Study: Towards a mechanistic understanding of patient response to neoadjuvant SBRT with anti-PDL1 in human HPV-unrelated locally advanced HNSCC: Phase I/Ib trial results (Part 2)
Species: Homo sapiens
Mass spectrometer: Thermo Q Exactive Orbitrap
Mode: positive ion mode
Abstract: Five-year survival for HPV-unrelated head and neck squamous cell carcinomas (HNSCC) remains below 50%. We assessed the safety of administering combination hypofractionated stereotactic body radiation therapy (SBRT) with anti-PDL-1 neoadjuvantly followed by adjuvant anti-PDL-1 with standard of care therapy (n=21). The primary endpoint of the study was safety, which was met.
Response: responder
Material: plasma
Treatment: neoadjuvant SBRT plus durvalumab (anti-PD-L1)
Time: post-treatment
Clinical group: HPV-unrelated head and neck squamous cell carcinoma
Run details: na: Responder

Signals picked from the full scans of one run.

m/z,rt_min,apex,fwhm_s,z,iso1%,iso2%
249.951,0.90,8.5e4,10,-,-,-
96.515,0.90,8.4e4,19,-,-,-
114.055,0.90,7.1e4,9,-,-,-
245.980,0.90,7.0e4,11,-,-,-
270.004,0.90,6.2e4,6,-,-,-
144.065,0.90,6.1e4,10,-,-,-
173.081,0.90,5.1e4,7,-,-,-
247.144,0.90,5.1e4,8,-,-,-
157.086,0.90,4.9e4,39,-,-,-
146.081,0.90,4.3e4,5,-,-,-
391.986,0.90,4.2e4,4,-,-,-
460.002,0.90,4.0e4,2,-,-,-
333.001,0.90,2.5e5,16,-,-,-
293.973,0.90,1.1e5,14,-,-,-
307.991,0.90,8.6e4,15,-,-,-
295.974,0.90,8.5e4,12,-,-,-
85.065,0.90,7.3e4,28,-,-,-
286.982,0.90,6.4e4,14,-,-,-
300.988,0.90,6.3e4,13,-,-,-
245.990,0.90,5.9e4,13,-,-,-
158.118,0.90,5.9e4,24,-,-,-
196.091,0.90,5.7e4,19,-,-,-
166.007,0.90,5.7e4,8,-,-,-
141.102,0.90,5.5e4,22,-,-,-
688.926,0.90,5.3e4,3,-,-,-
309.985,0.90,5.2e4,8,-,-,-
234.133,0.90,4.4e4,3,-,-,-
201.955,0.91,1.1e5,16,-,-,-
220.994,0.91,1.1e5,5,-,-,-
342.015,0.91,9.4e4,15,-,-,-
335.986,0.91,9.1e4,11,-,-,-
285.984,0.91,6.9e4,14,-,-,-
248.953,0.91,5.5e4,12,-,-,-
285.999,0.91,4.7e4,2,-,-,-
337.981,0.91,4.2e4,2,-,-,-
645.819,0.91,4.1e4,3,-,-,-
168.013,0.91,3.6e5,7,-,-,-
292.979,0.91,6.9e4,8,-,-,-
495.931,0.91,6.6e4,6,-,-,-
336.983,0.91,6.3e4,5,-,-,-
